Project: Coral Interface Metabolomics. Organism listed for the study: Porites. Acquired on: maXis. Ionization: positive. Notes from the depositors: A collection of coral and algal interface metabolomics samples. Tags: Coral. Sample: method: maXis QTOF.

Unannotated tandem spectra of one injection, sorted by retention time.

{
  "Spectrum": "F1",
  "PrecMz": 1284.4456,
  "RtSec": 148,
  "mz": [109.0282, 125.0958, 140.0756, 145.0503, 163.0643, 169.0451, 218.0246, 223.0578, 259.0771, 281.8166, 288.3581, 295.1052, 296.1639, 298.1136, 325.1119, 326.1201, 328.0659, 338.2978, 368.2103, 439.1411, 451.1529, 458.1675, 487.1659, 488.1683, 488.2401, 489.1660, 565.1771, 649.2247, 651.2483, 651.3447, 1099.9884, 1102.2443, 1135.3777, 1136.3805, 1173.0652, 1209.4615],
  "h": [19, 10, 17, 14, 12, 12, 12, 15, 10, 9, 14, 15, 16, 13, 100, 38, 10, 12, 9, 12, 9, 9, 83, 22, 10, 20, 9, 35, 11, 16, 12, 11, 21, 18, 10, 14]
}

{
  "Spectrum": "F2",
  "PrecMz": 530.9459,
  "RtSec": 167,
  "mz": [61.8962, 62.9154, 84.0761, 101.0705, 129.0994, 143.1146, 155.8996, 165.8757, 169.1302, 185.1322, 187.1419, 188.1494, 204.0892, 207.0967, 215.1388, 231.1515, 240.1355, 244.0932, 264.1520, 274.1472, 312.6920, 319.6660, 321.6956, 326.2928, 327.2019, 347.1931, 350.1170, 354.6546, 384.1825, 443.7390, 456.2426, 460.7405, 468.3195, 472.1735, 486.2676, 521.1277],
  "h": [12, 13, 12, 30, 47, 18, 17, 17, 12, 14, 100, 15, 15, 13, 26, 13, 35, 12, 12, 13, 15, 13, 25, 18, 12, 15, 13, 12, 16, 12, 23, 15, 14, 12, 15, 15]
}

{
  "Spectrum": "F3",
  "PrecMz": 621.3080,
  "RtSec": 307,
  "mz": [89.0565, 130.1030, 141.0419, 142.9487, 152.1155, 156.0338, 163.1096, 221.2327, 226.1531, 262.1079, 276.8398, 303.1145, 306.7784, 365.1289, 391.0828, 395.2924, 413.2290, 433.2604, 434.0281, 442.7434, 458.1631, 459.2592, 461.2472, 474.2493, 477.1846, 484.1488, 488.6601, 513.1874, 519.2053, 528.1401, 537.2110, 545.2151, 575.3735, 602.2730, 606.2267, 621.3054],
  "h": [11, 12, 10, 13, 12, 11, 13, 16, 14, 15, 21, 12, 14, 10, 11, 14, 11, 16, 10, 12, 12, 19, 11, 12, 11, 10, 11, 13, 27, 11, 20, 13, 12, 13, 11, 100]
}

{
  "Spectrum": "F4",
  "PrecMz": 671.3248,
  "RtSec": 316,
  "mz": [115.0348, 149.0955, 151.0119, 158.9075, 167.0249, 173.1298, 181.1485, 206.1992, 207.1594, 215.1846, 216.1735, 227.1288, 234.1871, 235.2011, 239.1564, 240.1843, 241.0292, 245.1170, 283.1397, 291.1226, 349.9576, 377.2249, 388.9748, 399.1435, 402.9532, 405.2429, 481.2448, 509.2696, 509.3250, 510.2878, 534.8495, 539.1842, 645.6853, 647.9047, 661.8479, 671.3240],
  "h": [8, 7, 8, 6, 6, 9, 7, 6, 8, 8, 6, 6, 11, 8, 8, 6, 7, 6, 6, 8, 7, 7, 6, 6, 7, 7, 7, 15, 7, 7, 7, 6, 6, 6, 7, 100]
}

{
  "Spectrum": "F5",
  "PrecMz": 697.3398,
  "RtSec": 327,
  "mz": [120.0909, 138.0921, 145.0884, 146.0502, 147.1140, 160.1174, 176.1479, 176.1691, 237.0703, 260.2046, 267.1002, 278.2171, 325.1520, 351.2554, 352.2590, 354.2616, 359.1460, 375.1194, 377.1549, 389.2353, 413.2245, 421.1435, 458.2520, 460.2841, 460.3267, 529.6436, 533.2687, 534.2711, 535.2847, 536.2844, 552.1898, 572.1589, 695.3255, 695.4182, 695.5013, 697.3396],
  "h": [2, 2, 2, 2, 2, 2, 3, 2, 2, 2, 2, 2, 2, 5, 2, 2, 2, 2, 2, 2, 2, 2, 2, 2, 2, 2, 4, 3, 5, 2, 2, 2, 44, 2, 2, 100]
}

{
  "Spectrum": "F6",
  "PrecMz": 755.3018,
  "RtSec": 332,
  "mz": [146.9819, 195.1369, 208.1252, 231.0768, 241.2396, 249.0891, 261.1794, 319.1804, 321.0500, 379.2438, 387.2142, 391.2476, 401.0052, 412.1841, 415.2432, 415.8081, 418.2722, 427.1983, 437.1135, 442.2135, 455.1147, 487.2650, 491.1736, 509.2867, 525.2354, 533.0363, 564.1109, 648.3312, 697.0603, 697.3406, 698.3459, 699.3390, 700.3502, 705.3192, 713.3267, 716.3055],
  "h": [8, 8, 7, 8, 10, 8, 8, 8, 14, 8, 18, 19, 7, 10, 8, 10, 8, 8, 12, 8, 7, 8, 9, 8, 9, 8, 11, 7, 8, 100, 30, 10, 8, 8, 13, 7]
}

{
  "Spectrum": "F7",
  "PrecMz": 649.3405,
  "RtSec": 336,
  "mz": [82.9427, 109.1010, 151.0170, 197.0463, 230.1378, 263.0070, 277.0421, 283.8463, 295.2415, 302.8348, 304.2651, 322.2404, 323.7386, 337.1017, 347.0933, 357.1419, 410.2247, 422.1266, 424.1712, 429.7944, 437.2002, 450.2376, 487.2985, 488.2932, 489.2851, 496.7310, 509.2705, 521.9373, 533.7842, 535.1122, 541.2271, 547.2401, 548.2373, 613.2070, 634.2636, 649.3427],
  "h": [5, 5, 5, 5, 5, 5, 4, 5, 5, 5, 4, 4, 4, 5, 4, 5, 4, 4, 4, 5, 10, 4, 9, 8, 5, 5, 4, 5, 5, 4, 6, 8, 7, 5, 4, 100]
}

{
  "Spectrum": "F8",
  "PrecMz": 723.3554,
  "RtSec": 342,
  "mz": [81.0704, 86.0562, 129.0647, 147.1188, 154.1251, 159.1104, 173.0329, 183.1147, 187.1528, 199.1441, 202.1655, 224.1128, 236.1530, 243.2127, 268.2191, 272.1498, 277.1109, 289.1787, 308.1324, 331.1597, 359.2855, 361.2341, 362.2442, 363.2111, 364.1664, 364.2346, 379.2637, 387.2094, 391.2397, 397.4213, 558.2839, 561.3052, 562.3061, 589.0717, 721.3416, 723.3524],
  "h": [7, 7, 7, 6, 8, 6, 6, 7, 7, 7, 7, 6, 7, 7, 7, 6, 6, 7, 6, 6, 6, 13, 7, 7, 6, 7, 7, 8, 7, 7, 7, 8, 21, 6, 11, 100]
}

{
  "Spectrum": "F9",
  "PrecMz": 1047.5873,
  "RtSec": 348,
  "mz": [121.0973, 175.1470, 176.1508, 181.1511, 184.0699, 215.1750, 303.2495, 337.1069, 341.3870, 351.2566, 352.2616, 381.2197, 404.3908, 462.3509, 475.2617, 481.2368, 498.2421, 512.3584, 518.3262, 519.3271, 523.2724, 533.2719, 534.2756, 534.3365, 535.0056, 535.2864, 535.4149, 536.2863, 537.2838, 538.2816, 540.2980, 542.3227, 551.2706, 554.2851, 564.3286, 632.2139],
  "h": [6, 7, 7, 9, 8, 8, 8, 8, 10, 19, 7, 10, 8, 11, 8, 6, 6, 13, 15, 10, 7, 32, 11, 14, 7, 100, 10, 45, 6, 7, 13, 8, 7, 6, 10, 6]
}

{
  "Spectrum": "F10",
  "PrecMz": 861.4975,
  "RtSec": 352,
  "mz": [104.1044, 135.1115, 143.1152, 150.0510, 201.0988, 259.2069, 261.0761, 288.3076, 349.1995, 351.2642, 384.4209, 431.2458, 434.1817, 475.2718, 475.3152, 476.2648, 486.5140, 505.2343, 526.9534, 532.3317, 533.2817, 533.7009, 534.3432, 535.2889, 535.3923, 536.2892, 536.3697, 537.2927, 540.3060, 541.3467, 564.2883, 565.2998, 567.2255, 734.2485, 845.7670, 857.9740],
  "h": [10, 4, 4, 4, 4, 3, 5, 5, 3, 4, 4, 3, 4, 4, 3, 4, 4, 4, 4, 5, 4, 3, 12, 100, 4, 26, 5, 10, 15, 4, 4, 4, 3, 4, 4, 4]
}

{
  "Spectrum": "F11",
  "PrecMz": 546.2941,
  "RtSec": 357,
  "mz": [97.1001, 104.1048, 109.0985, 123.1161, 126.0046, 127.0265, 132.9918, 184.0732, 185.0779, 187.1666, 191.9997, 194.1990, 211.2035, 212.2095, 216.1560, 220.0340, 229.2168, 276.8300, 285.2420, 286.2462, 297.1261, 303.2566, 325.1704, 352.0992, 365.1765, 373.2357, 384.1948, 394.7356, 395.2808, 434.2106, 437.2203, 438.1962, 462.9969, 471.2414, 488.2903, 525.3269],
  "h": [14, 44, 19, 13, 15, 15, 12, 13, 12, 13, 15, 13, 98, 27, 12, 14, 38, 12, 100, 31, 14, 25, 13, 13, 15, 12, 14, 15, 12, 15, 13, 16, 14, 13, 27, 15]
}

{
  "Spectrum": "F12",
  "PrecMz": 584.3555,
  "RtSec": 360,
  "mz": [104.1074, 133.0948, 157.0983, 162.9522, 163.1045, 173.0852, 218.8176, 227.1435, 235.1369, 275.1917, 299.1783, 320.0395, 354.0299, 366.2025, 367.1926, 368.2152, 371.2028, 385.2003, 425.2669, 426.2739, 449.2374, 467.2534, 468.2437, 481.2574, 515.1823, 525.2815, 525.3521, 525.3686, 526.2833, 527.2894, 527.3589, 528.2769, 540.3588, 541.3774, 562.3542, 584.3527],
  "h": [4, 3, 3, 3, 3, 3, 3, 3, 3, 3, 4, 3, 3, 3, 4, 3, 3, 3, 6, 3, 3, 15, 5, 9, 3, 100, 3, 4, 35, 8, 4, 3, 4, 3, 3, 5]
}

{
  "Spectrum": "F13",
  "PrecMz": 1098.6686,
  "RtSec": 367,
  "mz": [104.1095, 105.1057, 318.9664, 326.9936, 374.3192, 391.0433, 391.2084, 525.1792, 525.2805, 526.1864, 526.2907, 527.2852, 527.6831, 530.3578, 531.2646, 538.2956, 542.3040, 544.3334, 562.3703, 564.0997, 569.3241, 581.8475, 583.7815, 583.8391, 584.3542, 584.8338, 585.3557, 586.3726, 587.3170, 587.3708, 590.3196, 600.3230, 621.0920, 642.2747, 902.4789, 1096.5226],
  "h": [5, 4, 4, 4, 4, 4, 5, 4, 41, 5, 20, 6, 4, 4, 5, 4, 4, 5, 21, 4, 5, 4, 4, 4, 100, 5, 51, 12, 4, 6, 20, 4, 4, 5, 4, 4]
}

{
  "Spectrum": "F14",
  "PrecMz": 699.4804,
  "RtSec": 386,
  "mz": [343.2237, 344.2269, 345.2290, 361.2346, 362.2378, 363.2439],
  "h": [95, 21, 7, 100, 28, 4]
}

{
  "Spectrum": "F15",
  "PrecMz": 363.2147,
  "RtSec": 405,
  "mz": [79.0517, 84.0489, 91.0514, 93.0678, 107.0816, 121.0970, 122.1036, 124.0863, 128.0637, 133.0973, 134.1014, 138.0651, 139.0729, 140.0686, 140.1157, 147.1118, 148.1214, 149.0950, 151.0755, 152.0838, 153.0905, 163.1125, 165.1241, 167.1046, 168.0722, 171.1165, 174.8526, 194.1188, 199.1136, 210.1371, 248.1108, 265.0838, 275.1393, 333.2409, 334.2446, 363.2132],
  "h": [9, 9, 10, 11, 10, 11, 9, 13, 9, 11, 9, 9, 9, 13, 8, 9, 12, 29, 9, 9, 11, 13, 9, 12, 12, 11, 11, 11, 10, 9, 10, 10, 10, 16, 9, 100]
}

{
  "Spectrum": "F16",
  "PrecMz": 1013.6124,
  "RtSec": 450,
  "mz": [85.8684, 93.0685, 149.0957, 256.0961, 321.2397, 330.8120, 331.9592, 369.1917, 379.2822, 381.1582, 381.2561, 382.2845, 383.2578, 383.3098, 384.2568, 384.3199, 385.1738, 385.2639, 386.7906, 387.1856, 429.2382, 526.3243, 536.4058, 536.4465, 537.7457, 553.3344, 592.3438, 621.0339, 650.8333, 653.3470, 654.3829, 655.3698, 687.4883, 705.2963, 733.3392, 737.3497],
  "h": [8, 10, 7, 8, 10, 8, 10, 9, 7, 9, 16, 9, 100, 9, 53, 9, 8, 8, 8, 9, 7, 10, 7, 7, 7, 16, 9, 11, 11, 15, 9, 7, 8, 8, 9, 8]
}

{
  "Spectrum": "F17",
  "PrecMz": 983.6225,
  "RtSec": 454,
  "mz": [353.2648, 354.2678, 575.3160, 576.3140, 593.3238, 635.3289, 635.3741, 636.3484, 653.3460, 653.4943, 654.3477, 655.3525, 656.3538],
  "h": [25, 5, 4, 2, 3, 4, 3, 3, 100, 3, 30, 13, 4]
}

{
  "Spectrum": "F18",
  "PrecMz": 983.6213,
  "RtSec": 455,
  "mz": [164.9277, 184.0740, 233.1421, 325.7482, 350.2371, 353.2647, 354.2731, 355.2192, 355.2785, 357.2885, 362.2390, 395.2418, 400.2728, 403.2758, 443.1040, 481.2411, 489.2280, 499.2907, 517.2656, 532.3788, 561.2842, 571.2717, 575.3120, 588.1472, 618.3223, 635.3326, 652.9448, 653.3438, 653.4285, 654.3463, 654.4330, 654.9426, 655.3485, 655.4329, 655.6652, 656.3555],
  "h": [3, 3, 3, 3, 3, 17, 4, 3, 3, 3, 3, 3, 3, 3, 3, 3, 3, 3, 3, 3, 3, 3, 5, 3, 3, 4, 3, 100, 3, 39, 3, 3, 12, 3, 3, 5]
}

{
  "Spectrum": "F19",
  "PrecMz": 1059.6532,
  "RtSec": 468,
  "mz": [385.2734, 429.2978, 430.2990, 431.3057, 609.3409, 635.3195, 653.1171, 653.3425, 653.4453, 653.5048, 654.2302, 654.3467, 655.3538, 657.1672],
  "h": [3, 27, 9, 3, 3, 3, 2, 100, 3, 2, 3, 41, 12, 2]
}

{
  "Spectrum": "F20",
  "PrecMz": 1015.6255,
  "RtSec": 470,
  "mz": [164.9275, 198.8528, 237.1533, 287.8757, 298.1893, 314.7878, 346.2896, 349.0881, 385.2722, 385.3284, 385.7940, 386.2698, 387.2769, 397.1842, 408.3462, 424.3386, 429.2934, 546.3913, 547.4644, 550.3052, 555.3296, 555.3811, 575.3310, 593.3307, 594.3188, 609.2011, 609.3679, 611.2537, 613.3491, 651.3197, 653.3451, 653.5372, 654.3472, 655.3463, 731.3373, 950.5365],
  "h": [6, 6, 4, 4, 5, 5, 5, 5, 80, 10, 5, 21, 12, 5, 5, 6, 19, 12, 6, 4, 5, 4, 5, 4, 5, 6, 5, 5, 4, 4, 100, 4, 41, 20, 5, 6]
}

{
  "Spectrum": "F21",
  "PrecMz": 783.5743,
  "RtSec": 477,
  "mz": [125.0714, 144.1826, 164.9249, 190.0139, 194.1132, 196.8703, 208.8941, 222.0763, 238.1247, 242.9217, 251.0439, 256.8280, 267.2079, 337.2239, 348.2975, 363.2903, 371.2570, 376.7256, 379.8046, 385.2692, 385.3163, 386.2828, 400.4108, 403.2817, 404.2859, 405.2875, 405.3459, 434.6954, 451.2491, 463.7586, 515.3012, 515.6884, 546.3812, 574.9162, 583.2971, 653.3435],
  "h": [3, 2, 2, 3, 2, 2, 3, 2, 3, 3, 3, 3, 3, 3, 2, 3, 5, 4, 2, 16, 2, 5, 3, 100, 15, 7, 2, 4, 2, 2, 2, 3, 2, 2, 2, 3]
}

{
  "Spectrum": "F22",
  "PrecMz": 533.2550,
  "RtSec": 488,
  "mz": [112.0525, 152.0545, 168.0388, 169.0298, 218.0367, 237.1505, 242.1851, 274.2697, 347.6860, 427.2760, 445.2364, 461.2284, 462.2108, 472.2554, 473.2992, 474.2025, 477.2211, 477.2574, 485.2022, 488.2346, 489.2580, 490.2774, 499.2090, 500.2102, 501.2329, 505.2615, 506.2628, 513.8849, 514.2089, 515.2428, 515.9057, 516.2438, 517.2522, 518.2432, 531.4418, 533.2529],
  "h": [4, 5, 4, 4, 5, 5, 4, 4, 4, 5, 5, 5, 4, 5, 5, 4, 4, 7, 5, 4, 5, 4, 7, 4, 7, 5, 5, 4, 4, 100, 4, 40, 5, 5, 4, 43]
}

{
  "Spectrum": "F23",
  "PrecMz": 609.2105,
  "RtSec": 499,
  "mz": [85.0268, 87.9737, 95.0814, 97.0963, 121.0997, 123.1162, 131.0663, 139.1128, 139.9487, 165.1267, 174.0125, 177.1047, 195.1699, 205.1075, 223.1619, 239.2427, 249.0543, 267.1548, 286.2727, 297.2057, 326.2289, 327.2269, 335.2678, 357.2394, 365.1464, 385.2556, 483.2138, 486.1810, 499.2193, 500.3303, 533.1894, 533.3063, 604.3342, 606.5352, 607.4144, 609.2050],
  "h": [79, 38, 34, 30, 32, 35, 32, 31, 39, 32, 34, 28, 28, 44, 43, 32, 32, 64, 32, 51, 33, 34, 67, 46, 28, 38, 35, 29, 31, 31, 70, 37, 33, 29, 35, 100]
}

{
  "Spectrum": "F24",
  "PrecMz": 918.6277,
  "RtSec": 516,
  "mz": [95.0460, 95.0814, 105.0692, 113.0542, 123.1185, 165.1239, 187.1478, 195.1144, 205.1582, 211.0430, 233.1511, 241.1961, 257.2712, 273.1810, 312.7808, 316.2003, 320.2570, 327.2350, 346.2158, 354.2138, 359.2190, 374.1737, 377.2330, 384.3705, 440.8470, 457.2919, 524.7792, 559.4222, 561.4222, 581.1822, 585.4075, 589.4250, 634.5660, 657.9624, 714.1409, 863.5667],
  "h": [51, 40, 42, 53, 38, 42, 40, 44, 40, 38, 40, 47, 40, 41, 40, 40, 41, 38, 44, 40, 100, 38, 39, 51, 38, 39, 45, 38, 43, 37, 40, 38, 38, 38, 38, 41]
}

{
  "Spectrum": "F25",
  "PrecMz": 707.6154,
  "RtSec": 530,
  "mz": [81.0687, 104.9184, 109.0992, 139.0846, 143.1200, 158.1816, 173.1952, 182.9885, 198.9341, 202.0753, 231.8839, 241.7457, 252.2263, 256.8184, 261.2688, 273.1053, 282.0837, 285.0462, 285.8186, 291.3567, 296.0511, 330.2443, 363.1736, 365.0702, 365.3021, 366.0812, 366.1220, 366.3074, 367.3182, 368.3219, 370.7131, 410.3208, 531.4392, 646.4672, 704.5951, 705.5764],
  "h": [4, 2, 2, 2, 3, 2, 3, 2, 2, 2, 2, 3, 2, 2, 2, 2, 2, 2, 3, 3, 3, 3, 2, 2, 100, 3, 3, 30, 80, 13, 2, 2, 2, 2, 3, 5]
}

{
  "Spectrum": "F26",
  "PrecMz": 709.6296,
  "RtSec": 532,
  "mz": [111.0738, 116.0518, 125.0935, 133.0948, 135.0443, 138.9063, 140.0731, 169.1586, 176.0662, 196.0759, 199.0880, 204.1148, 224.0146, 224.9617, 236.1316, 256.8086, 256.9487, 258.8162, 291.9266, 308.9948, 310.9302, 312.7767, 337.1020, 343.2183, 343.2514, 359.2064, 365.3036, 366.3298, 367.3183, 368.3221, 372.7324, 377.2206, 420.1430, 421.8683, 549.4048, 707.5502],
  "h": [13, 14, 19, 11, 16, 12, 14, 12, 13, 11, 13, 12, 15, 10, 10, 13, 18, 11, 13, 13, 12, 10, 11, 11, 12, 20, 30, 14, 100, 33, 11, 14, 14, 13, 11, 12]
}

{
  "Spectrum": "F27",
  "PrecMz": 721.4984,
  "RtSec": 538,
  "mz": [85.0267, 113.0479, 117.0929, 150.9753, 151.1463, 162.1034, 183.9957, 184.0739, 191.1693, 202.9920, 214.2518, 254.8409, 294.9680, 324.7441, 337.1024, 343.7862, 345.0009, 345.9552, 345.9864, 347.9576, 349.9206, 350.9189, 351.9526, 352.9185, 372.7368, 381.2899, 423.2215, 434.0244, 451.3176, 452.3613, 453.9481, 642.0891, 643.9946, 661.5823, 667.4907, 721.4996],
  "h": [8, 6, 8, 7, 7, 6, 6, 7, 8, 7, 6, 6, 7, 6, 7, 5, 10, 6, 7, 12, 5, 11, 7, 10, 7, 8, 7, 7, 6, 6, 6, 6, 8, 6, 6, 100]
}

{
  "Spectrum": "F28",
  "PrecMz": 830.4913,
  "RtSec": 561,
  "mz": [89.9821, 131.0279, 133.0884, 169.0404, 176.0352, 183.0831, 191.0021, 201.0739, 209.1130, 253.2098, 254.8224, 258.8491, 307.0702, 338.7999, 349.8395, 359.8673, 370.7484, 385.0144, 385.1822, 407.7408, 456.8337, 462.7628, 505.8689, 506.5890, 515.6715, 519.2529, 610.5475, 624.1893, 640.3086, 770.1428, 772.5358, 773.5397, 774.6730, 775.5346, 775.5729, 775.6249],
  "h": [10, 12, 12, 13, 16, 11, 11, 10, 17, 10, 14, 11, 12, 11, 11, 14, 12, 16, 12, 11, 12, 11, 10, 11, 12, 14, 14, 13, 11, 12, 100, 46, 11, 14, 11, 11]
}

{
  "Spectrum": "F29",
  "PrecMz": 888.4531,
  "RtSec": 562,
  "mz": [175.1317, 197.1247, 226.7520, 256.8350, 260.8101, 284.8120, 316.7737, 356.0800, 370.7275, 381.1432, 397.3000, 397.9064, 400.7292, 425.7411, 432.7094, 445.0021, 495.1026, 534.6348, 539.1533, 544.8873, 556.6385, 557.0420, 558.2108, 561.3007, 568.3398, 568.6527, 608.3638, 685.4789, 703.0670, 772.5334, 773.1910, 773.5472, 773.6775, 774.5293, 777.5306, 834.7057],
  "h": [12, 11, 17, 12, 10, 11, 17, 14, 12, 16, 11, 13, 19, 13, 13, 13, 12, 13, 11, 10, 12, 11, 11, 13, 12, 10, 12, 13, 12, 100, 11, 40, 11, 15, 12, 10]
}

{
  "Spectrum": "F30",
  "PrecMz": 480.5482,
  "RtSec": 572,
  "mz": [88.0763, 100.0746, 101.0554, 104.1036, 113.0564, 116.1120, 139.0753, 162.9094, 163.0565, 177.1074, 179.8720, 180.1067, 184.0767, 201.1638, 208.1106, 208.1967, 217.0778, 228.1277, 228.2598, 240.1075, 242.8506, 243.2969, 246.1360, 251.1827, 256.2710, 285.3049, 307.1359, 326.1644, 326.3403, 327.0697, 337.1048, 338.1118, 391.1305, 421.2203, 445.3872, 480.5438],
  "h": [13, 11, 9, 11, 15, 12, 12, 9, 15, 14, 10, 9, 16, 7, 11, 8, 15, 11, 13, 13, 14, 10, 9, 8, 13, 12, 9, 12, 10, 10, 9, 8, 8, 9, 12, 100]
}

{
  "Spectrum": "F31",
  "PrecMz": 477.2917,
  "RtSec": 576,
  "mz": [82.9444, 102.0911, 113.0943, 123.0433, 137.0617, 142.9987, 149.0542, 164.9198, 172.0434, 177.0067, 183.0100, 184.8884, 184.9784, 189.1189, 194.0162, 228.2306, 239.2548, 242.8596, 253.0415, 254.0417, 255.0534, 256.2623, 256.3121, 256.8152, 284.2915, 285.2442, 301.1762, 302.9762, 309.1080, 312.0427, 358.3032, 361.1648, 373.2165, 403.1807, 417.2555, 475.3757],
  "h": [36, 40, 38, 38, 43, 30, 36, 31, 30, 33, 39, 35, 31, 29, 37, 57, 36, 35, 100, 36, 33, 60, 39, 34, 30, 39, 29, 37, 67, 44, 40, 37, 31, 34, 30, 39]
}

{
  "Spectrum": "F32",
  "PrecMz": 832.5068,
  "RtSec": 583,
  "mz": [165.0094, 167.0970, 168.1935, 184.0670, 237.1107, 303.8665, 321.2540, 328.9996, 335.2596, 342.7773, 350.9480, 356.9128, 362.8256, 370.7518, 378.7172, 410.7563, 442.9994, 455.7928, 457.7726, 458.8264, 459.8270, 462.7444, 464.9071, 490.6623, 510.8055, 510.8971, 518.6545, 519.9681, 542.6431, 706.8979, 715.4873, 774.4342, 774.5438, 775.5468, 776.5565, 832.5065],
  "h": [10, 9, 10, 24, 10, 13, 10, 9, 14, 9, 12, 10, 10, 10, 10, 11, 13, 15, 10, 12, 10, 10, 14, 10, 14, 10, 14, 11, 10, 14, 9, 11, 100, 20, 22, 13]
}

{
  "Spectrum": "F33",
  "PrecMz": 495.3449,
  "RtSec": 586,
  "mz": [82.9409, 106.9646, 117.0672, 135.0817, 152.0055, 155.9348, 157.0962, 168.0389, 177.1207, 178.1036, 180.1015, 182.0891, 182.9861, 206.8995, 214.9801, 220.9612, 251.0474, 253.0419, 265.1683, 267.1173, 270.3074, 281.1701, 295.1152, 306.2205, 321.1615, 341.0792, 369.0010, 383.1830, 394.0217, 396.9668, 439.2753, 478.3326, 492.5401, 493.4979, 493.5522, 495.3448],
  "h": [68, 68, 65, 67, 83, 61, 56, 67, 77, 100, 72, 81, 69, 81, 75, 67, 79, 49, 69, 49, 68, 68, 56, 73, 53, 61, 59, 61, 77, 63, 53, 88, 57, 56, 80, 75]
}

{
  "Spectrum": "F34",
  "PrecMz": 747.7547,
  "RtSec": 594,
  "mz": [109.0970, 123.1120, 124.0822, 130.0286, 135.9079, 155.1813, 168.0340, 196.0600, 200.8626, 243.9831, 245.9089, 254.8193, 256.8184, 318.0417, 327.0955, 345.9577, 367.7776, 369.7859, 370.7453, 371.8431, 372.7389, 374.7352, 376.7342, 380.1699, 420.7900, 425.7426, 427.7431, 428.6961, 429.7372, 430.6993, 432.6931, 457.0760, 480.7404, 483.7000, 486.6629, 494.5677],
  "h": [13, 13, 12, 12, 13, 16, 13, 12, 12, 13, 14, 17, 30, 13, 14, 12, 17, 31, 15, 12, 100, 73, 20, 14, 13, 23, 20, 39, 35, 30, 32, 13, 18, 14, 24, 13]
}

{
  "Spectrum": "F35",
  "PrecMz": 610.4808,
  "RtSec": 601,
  "mz": [56.0631, 81.0742, 96.9397, 140.9029, 167.0380, 189.0181, 191.9124, 196.8622, 212.0696, 219.1300, 250.2512, 251.0737, 254.8253, 256.8156, 262.0312, 278.7952, 282.2758, 283.1903, 283.2534, 293.1208, 309.2753, 311.3062, 319.1199, 329.1980, 352.3497, 355.0751, 384.3474, 424.4497, 432.9902, 464.3588, 469.3238, 512.4171, 516.0864, 568.5195, 608.4564, 610.4830],
  "h": [11, 12, 9, 9, 11, 8, 9, 32, 11, 13, 11, 13, 8, 12, 12, 12, 12, 11, 9, 11, 12, 9, 9, 9, 12, 10, 14, 9, 9, 12, 10, 9, 9, 9, 9, 100]
}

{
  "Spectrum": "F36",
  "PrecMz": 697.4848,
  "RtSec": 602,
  "mz": [85.0287, 104.0408, 109.1010, 122.9355, 123.0435, 127.0379, 137.0713, 139.1223, 159.1384, 166.0093, 169.0790, 193.0845, 203.0517, 211.0491, 228.9212, 258.2097, 268.1384, 295.1903, 307.0977, 327.1742, 335.2622, 343.2249, 345.2256, 347.2229, 349.2859, 375.2485, 385.2715, 419.2605, 441.2489, 442.2451, 469.2830, 497.2999, 506.3514, 561.5027, 658.6005, 697.4852],
  "h": [12, 14, 13, 15, 12, 13, 12, 15, 19, 12, 12, 13, 12, 15, 15, 15, 13, 13, 13, 16, 26, 13, 12, 13, 12, 24, 15, 13, 38, 15, 20, 21, 12, 16, 13, 100]
}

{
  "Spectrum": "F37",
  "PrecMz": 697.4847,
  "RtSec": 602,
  "mz": [107.0838, 140.9216, 163.0844, 172.1218, 185.0407, 190.0167, 196.8676, 198.9061, 218.8415, 221.2240, 249.1797, 251.8604, 280.0776, 285.2477, 286.1381, 308.7543, 311.2849, 332.2850, 335.2593, 343.2263, 344.2202, 349.2712, 361.2406, 362.2387, 374.7429, 375.2456, 441.2476, 460.9889, 464.2897, 467.3358, 469.2748, 546.6044, 548.7071, 693.2280, 694.6051, 697.4874],
  "h": [9, 12, 9, 11, 9, 10, 9, 9, 12, 8, 8, 9, 9, 10, 9, 9, 8, 8, 9, 15, 12, 10, 13, 23, 10, 17, 31, 11, 11, 9, 18, 8, 8, 8, 9, 100]
}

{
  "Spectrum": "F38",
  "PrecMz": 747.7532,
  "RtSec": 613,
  "mz": [138.8360, 181.1242, 196.8658, 232.0744, 254.8340, 254.8818, 256.8152, 318.7700, 321.1820, 365.7881, 367.7794, 369.7748, 370.7418, 371.7725, 372.7368, 373.7617, 374.7328, 376.7325, 385.2823, 389.8846, 417.1699, 424.7760, 425.7397, 427.7391, 428.7006, 429.7372, 430.6939, 430.7831, 432.6914, 480.7455, 481.6959, 482.7335, 483.6950, 619.0181, 687.4565, 745.5051],
  "h": [15, 15, 28, 16, 15, 16, 30, 22, 16, 16, 18, 79, 45, 35, 100, 16, 79, 36, 20, 18, 15, 30, 52, 48, 31, 17, 85, 16, 36, 44, 20, 28, 22, 16, 16, 24]
}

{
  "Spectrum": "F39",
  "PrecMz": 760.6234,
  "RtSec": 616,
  "mz": [68.9445, 140.0666, 198.8560, 200.8625, 205.0766, 211.0520, 254.8267, 256.8225, 258.8238, 274.7805, 284.9965, 314.7782, 314.8096, 332.7511, 337.8564, 349.0703, 372.7365, 376.7381, 390.9934, 428.6972, 429.0945, 430.6984, 434.6879, 436.6898, 436.7418, 442.8575, 475.3378, 488.6546, 490.6540, 509.6717, 512.3499, 544.6290, 546.6198, 548.6140, 550.6173, 602.5656],
  "h": [13, 13, 20, 13, 14, 13, 15, 38, 23, 16, 13, 33, 13, 14, 14, 16, 26, 13, 15, 37, 14, 42, 28, 29, 18, 14, 13, 34, 81, 14, 13, 30, 28, 100, 34, 16]
}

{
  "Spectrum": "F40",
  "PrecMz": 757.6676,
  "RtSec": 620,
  "mz": [114.0905, 131.0690, 233.0273, 254.8236, 256.1699, 256.8185, 258.8203, 259.2398, 276.2660, 316.7719, 335.2578, 366.3374, 370.7383, 372.7380, 376.7307, 376.8442, 382.7831, 392.8869, 427.2853, 428.7044, 430.7014, 432.6960, 434.6975, 436.6878, 438.7181, 474.3596, 485.6907, 485.7017, 486.6633, 488.6555, 490.6560, 544.6204, 546.6145, 548.6198, 558.5251, 559.5358],
  "h": [16, 14, 14, 19, 15, 40, 17, 14, 34, 21, 16, 16, 16, 44, 16, 18, 14, 15, 16, 15, 23, 39, 34, 27, 15, 15, 14, 20, 21, 93, 100, 20, 55, 27, 25, 24]
}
